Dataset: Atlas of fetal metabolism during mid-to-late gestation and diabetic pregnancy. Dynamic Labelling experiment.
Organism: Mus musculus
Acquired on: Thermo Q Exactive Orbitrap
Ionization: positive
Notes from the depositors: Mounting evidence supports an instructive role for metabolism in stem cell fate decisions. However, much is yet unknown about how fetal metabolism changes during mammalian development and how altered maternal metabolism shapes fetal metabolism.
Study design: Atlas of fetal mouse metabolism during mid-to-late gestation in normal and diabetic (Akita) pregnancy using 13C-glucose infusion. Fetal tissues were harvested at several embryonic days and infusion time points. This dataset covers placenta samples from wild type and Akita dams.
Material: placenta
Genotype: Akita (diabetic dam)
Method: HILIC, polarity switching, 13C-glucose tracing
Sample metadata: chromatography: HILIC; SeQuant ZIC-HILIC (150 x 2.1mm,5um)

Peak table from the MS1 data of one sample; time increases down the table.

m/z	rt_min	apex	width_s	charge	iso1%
255.2307	11.62	2.1e3	24	-	-
244.9318	11.68	1.4e4	461	-	-
714.4725	11.68	7.8e3	27	3	116
366.8724	11.68	7.5e3	145	-	-
72.0449	11.68	4.5e3	166	-	-
146.9251	11.68	4.2e3	176	-	-
240.1697	11.68	4.0e3	120	-	-
659.8217	11.68	3.4e3	28	-	-
322.8657	11.68	3.4e3	77	-	-
383.8746	11.68	3.3e3	112	-	-
256.0579	11.68	3.1e3	71	-	-
113.0961	11.68	3.1e3	80	-	-
85.0764	11.68	2.7e3	20	-	-
175.1437	11.74	2.2e4	21	-	-
189.1503	11.74	1.3e4	14	-	-
714.7238	11.74	1.0e4	28	-	-
250.8909	11.74	7.6e3	138	-	-
149.0958	11.74	3.2e3	135	-	-
153.0655	11.74	3.1e3	27	-	-
223.1683	11.74	2.7e3	84	-	-
177.1270	11.74	2.5e3	30	-	-
179.1062	11.74	2.4e3	57	-	-
130.0860	11.79	6.6e4	20	1	6
144.9271	11.79	5.8e4	179	-	-
132.0765	11.79	5.6e4	24	-	-
405.1979	11.79	2.4e4	265	-	-
204.1225	11.79	2.3e4	14	-	-
714.6397	11.79	1.4e4	17	-	-
190.1565	11.79	1.2e4	14	-	-
258.1091	11.79	1.2e4	24	-	-
714.5585	11.79	8.2e3	20	3	109
126.0218	11.79	7.4e3	31	-	-
316.1869	11.79	7.0e3	87	-	-
218.9356	11.79	6.7e3	129	-	-
391.9589	11.79	4.0e3	87	-	-
779.6042	11.79	3.9e3	31	-	-
188.1278	11.79	3.8e3	70	-	-
415.2093	11.79	3.6e3	166	-	-
171.1200	11.79	2.9e3	153	-	-
277.0938	11.79	2.7e3	30	-	-
321.9123	11.79	2.5e3	30	-	-
144.1379	11.85	1.3e4	30	-	-
160.9010	11.85	4.6e3	176	-	-
240.9175	11.85	4.4e3	125	-	-
364.8644	11.85	4.3e3	132	-	-
292.8751	11.85	3.7e3	41	-	-
857.4660	11.85	3.6e3	38	-	-
98.0715	11.85	2.9e3	108	-	-
123.0915	11.85	2.8e3	74	-	-
262.1427	11.85	2.7e3	59	-	-
164.0078	11.85	2.3e3	27	-	-
88.1124	11.91	2.7e4	30	-	-
140.9587	11.91	7.4e3	173	-	-
113.1091	11.91	6.9e3	239	-	-
202.0679	11.96	6.2e3	74	-	-
215.0761	11.96	4.7e3	396	-	-
305.8979	11.96	3.5e3	125	-	-
388.8535	11.96	2.7e3	53	-	-
261.1588	11.96	2.5e3	23	-	-
335.1562	12.02	6.7e3	84	-	-
332.8672	12.02	3.6e3	95	-	-
292.0343	12.02	2.8e3	23	-	-
80.9482	12.02	2.6e3	27	-	-
199.0958	12.02	2.4e3	17	-	-
322.9089	12.08	8.3e3	176	-	-
128.0816	12.08	2.8e3	64	-	-
271.2256	12.08	2.7e3	30	-	-
234.0886	12.08	2.7e3	17	-	-
137.0593	12.13	2.2e3	20	-	-
347.1411	12.18	3.9e4	20	1	13
487.2113	12.18	3.8e4	20	1	23
369.1230	12.18	1.1e4	23	-	-
509.1932	12.18	9.5e3	20	-	-
163.1073	12.18	4.8e3	17	-	-
531.1748	12.18	3.4e3	13	-	-
78.9561	12.18	2.5e3	33	-	-
145.0968	12.18	2.5e3	26	-	-
161.1204	12.24	9.6e3	10	-	-
196.9664	12.24	4.3e3	91	-	-
391.1046	12.24	3.9e3	23	-	-
124.0868	12.24	3.0e3	43	-	-
225.1841	12.24	2.5e3	53	-	-
372.2146	12.30	2.2e4	20	-	-
183.1098	12.30	2.1e4	20	-	-
205.0918	12.30	1.3e4	20	-	-
112.1086	12.30	1.3e4	57	-	-
143.1176	12.30	9.5e3	23	-	-
162.1251	12.30	9.5e3	20	-	-
326.8799	12.30	5.2e3	135	-	-
245.0837	12.30	4.8e3	13	-	-
228.1224	12.30	4.6e3	195	-	-
81.0451	12.30	3.4e3	163	-	-
186.0868	12.30	3.2e3	43	-	-
319.1599	12.30	3.2e3	17	-	-
98.0966	12.35	2.4e4	20	-	-
116.1069	12.35	1.7e4	27	-	-
161.1214	12.35	9.6e3	13	-	-
161.1351	12.35	8.5e3	20	-	-
300.8838	12.35	7.7e3	122	-	-
426.8390	12.35	4.8e3	125	-	-
